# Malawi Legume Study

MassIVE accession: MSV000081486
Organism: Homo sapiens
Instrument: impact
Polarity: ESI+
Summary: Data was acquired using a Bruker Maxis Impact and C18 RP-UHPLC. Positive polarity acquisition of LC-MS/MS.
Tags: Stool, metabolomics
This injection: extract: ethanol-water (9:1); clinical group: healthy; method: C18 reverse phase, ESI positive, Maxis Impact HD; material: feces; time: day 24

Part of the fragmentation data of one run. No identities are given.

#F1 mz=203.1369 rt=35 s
Peak m/z  rel. int.
85.006  0.087
86.100  0.368
128.996  0.082
132.100  0.854
156.137  0.270
157.112  0.114
157.134  0.288
181.021  0.098
199.061  0.082
203.138  1.000

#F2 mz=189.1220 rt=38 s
Peak m/z  rel. int.
84.083  0.247
86.099  0.590
102.878  0.057
132.100  0.991
143.119  1.000
162.036  0.105
167.977  0.060
170.961  0.063
186.063  0.066
189.120  0.557

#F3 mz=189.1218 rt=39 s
Peak m/z  rel. int.
86.099  0.676
126.056  0.094
132.102  0.906
141.108  0.114
143.117  1.000
165.985  0.125
167.099  0.111
167.977  0.099
171.114  0.119
189.124  0.767

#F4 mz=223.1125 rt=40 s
Peak m/z  rel. int.
118.066  0.029
119.073  0.130
120.081  0.092
129.070  0.025
131.048  0.036
158.096  0.203
159.100  0.035
176.106  1.000
177.110  0.166
223.113  0.065

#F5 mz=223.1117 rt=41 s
Peak m/z  rel. int.
119.073  0.041
120.080  0.080
158.096  0.139
176.106  1.000
177.109  0.113
223.113  0.069

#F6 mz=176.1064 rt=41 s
Peak m/z  rel. int.
102.976  0.093
112.045  0.081
117.059  0.164
119.073  0.306
132.080  0.104
143.075  0.171
158.095  0.311
159.100  0.090
172.946  0.083
176.105  1.000

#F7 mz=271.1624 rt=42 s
Peak m/z  rel. int.
110.098  0.064
116.069  0.044
128.107  1.000
129.109  0.142
184.926  0.046
193.012  0.058
229.223  0.068
240.099  0.047
260.083  0.044
260.982  0.046

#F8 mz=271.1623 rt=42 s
Peak m/z  rel. int.
80.055  0.075
110.094  0.067
128.107  1.000
129.056  0.050
129.108  0.200
170.011  0.057
193.029  0.057
223.990  0.051
225.130  0.048
271.161  0.548

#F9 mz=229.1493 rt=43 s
Peak m/z  rel. int.
85.031  0.136
86.099  1.000
93.071  0.213
114.088  0.172
116.069  0.140
121.065  0.656
166.086  0.140
181.948  0.185
200.151  0.145
202.127  0.127

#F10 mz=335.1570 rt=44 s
Peak m/z  rel. int.
135.067  0.513
136.072  0.177
159.089  0.184
168.098  0.155
174.093  0.238
176.106  0.195
192.100  1.000
193.103  0.188
312.908  0.184
335.156  0.466

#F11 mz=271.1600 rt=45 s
Peak m/z  rel. int.
86.098  0.070
87.050  0.039
112.080  0.094
128.107  1.000
129.111  0.126
171.913  0.042
186.116  0.047
200.931  0.039
244.944  0.043
271.159  0.215

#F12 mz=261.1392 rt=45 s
Peak m/z  rel. int.
84.047  0.295
86.099  0.320
132.102  0.338
133.105  0.104
170.086  0.075
197.126  0.313
198.130  0.091
225.122  0.081
243.133  1.000
244.136  0.156

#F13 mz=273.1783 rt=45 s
Peak m/z  rel. int.
86.100  0.057
110.096  0.135
116.068  0.094
128.107  1.000
129.110  0.271
132.048  0.092
229.136  0.057
242.139  0.078
259.901  0.069
273.176  0.165

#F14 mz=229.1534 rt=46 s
Peak m/z  rel. int.
86.099  0.710
109.079  0.117
114.974  0.128
116.072  0.393
121.065  0.814
151.016  0.110
152.004  0.107
181.956  0.145
227.097  0.114
229.152  1.000

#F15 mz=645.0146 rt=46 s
Peak m/z  rel. int.
126.052  0.398
129.081  0.410
144.067  0.458
329.131  0.386
337.097  0.458
380.943  0.494
389.327  0.386
391.985  0.422
517.332  0.398
645.010  1.000

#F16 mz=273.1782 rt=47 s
Peak m/z  rel. int.
110.107  0.043
116.070  0.097
128.107  1.000
129.110  0.187
132.048  0.052
153.107  0.042
170.073  0.044
257.087  0.048
257.105  0.052
273.178  0.260

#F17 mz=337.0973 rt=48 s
Peak m/z  rel. int.
133.054  0.188
134.095  0.182
135.066  0.266
174.092  0.219
185.009  0.193
192.101  1.000
219.147  0.172
220.056  0.188
281.145  0.583
335.154  0.333

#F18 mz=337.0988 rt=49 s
Peak m/z  rel. int.
120.082  0.083
128.105  0.083
145.073  0.073
179.013  0.083
192.102  0.163
193.110  0.090
242.965  0.079
293.145  0.088
335.160  0.100
337.101  1.000

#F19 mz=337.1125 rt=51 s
Peak m/z  rel. int.
120.081  0.457
128.107  0.417
147.041  0.359
182.986  0.301
192.100  1.000
206.992  0.272
235.005  0.417
322.159  0.311
331.207  0.282
335.159  0.427

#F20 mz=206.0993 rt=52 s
Peak m/z  rel. int.
118.067  0.066
132.080  0.029
144.081  0.123
146.060  0.435
147.064  0.035
159.085  0.033
170.060  0.056
188.069  1.000
188.213  0.025
189.072  0.089

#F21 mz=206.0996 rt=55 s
Peak m/z  rel. int.
118.065  0.143
132.080  0.037
142.067  0.021
143.072  0.036
144.080  0.137
146.059  0.340
159.091  0.110
170.059  0.033
188.069  1.000
189.072  0.103

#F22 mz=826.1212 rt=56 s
Peak m/z  rel. int.
146.059  0.079
205.096  0.534
206.099  0.112
351.966  0.072
416.979  0.074
540.022  0.134
564.018  0.067
622.030  1.000
623.036  0.256
644.000  0.069

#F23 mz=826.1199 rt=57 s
Peak m/z  rel. int.
188.067  0.251
205.093  0.630
245.931  0.116
348.956  0.146
558.022  0.149
621.945  0.110
622.030  1.000
623.032  0.304
624.045  0.167
677.812  0.107

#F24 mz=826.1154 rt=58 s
Peak m/z  rel. int.
146.055  0.087
188.068  0.378
203.046  0.079
205.095  0.229
247.932  0.104
558.014  0.067
622.033  1.000
623.027  0.167
644.994  0.064
738.918  0.080

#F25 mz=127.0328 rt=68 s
Peak m/z  rel. int.
84.961  1.000
102.970  0.216
103.099  0.088
108.046  0.131
109.027  0.069

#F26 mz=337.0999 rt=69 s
Peak m/z  rel. int.
87.092  0.037
127.039  0.042
129.103  0.044
135.071  0.065
192.094  0.141
297.042  0.046
313.206  0.046
335.083  0.039
335.185  0.038
337.103  1.000

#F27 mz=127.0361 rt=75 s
Peak m/z  rel. int.
83.047  0.044
84.961  0.684
88.030  0.064
99.042  0.044
102.969  0.059
127.039  1.000

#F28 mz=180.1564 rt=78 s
Peak m/z  rel. int.
84.959  0.362
109.078  1.000
111.947  0.263
120.095  0.263
120.978  0.337
142.999  0.263
159.001  0.287
166.064  0.300
170.960  0.350
180.157  1.000

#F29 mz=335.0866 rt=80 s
Peak m/z  rel. int.
122.054  0.530
132.102  0.961
175.025  0.667
191.025  0.510
232.956  0.804
264.981  0.569
281.147  1.000
299.160  0.863
332.139  0.471
333.027  0.569

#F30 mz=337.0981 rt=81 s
Peak m/z  rel. int.
145.084  0.484
165.998  0.452
191.116  0.500
253.079  0.532
264.908  0.500
282.154  0.758
304.007  0.500
316.889  0.581
330.834  0.516
335.073  1.000
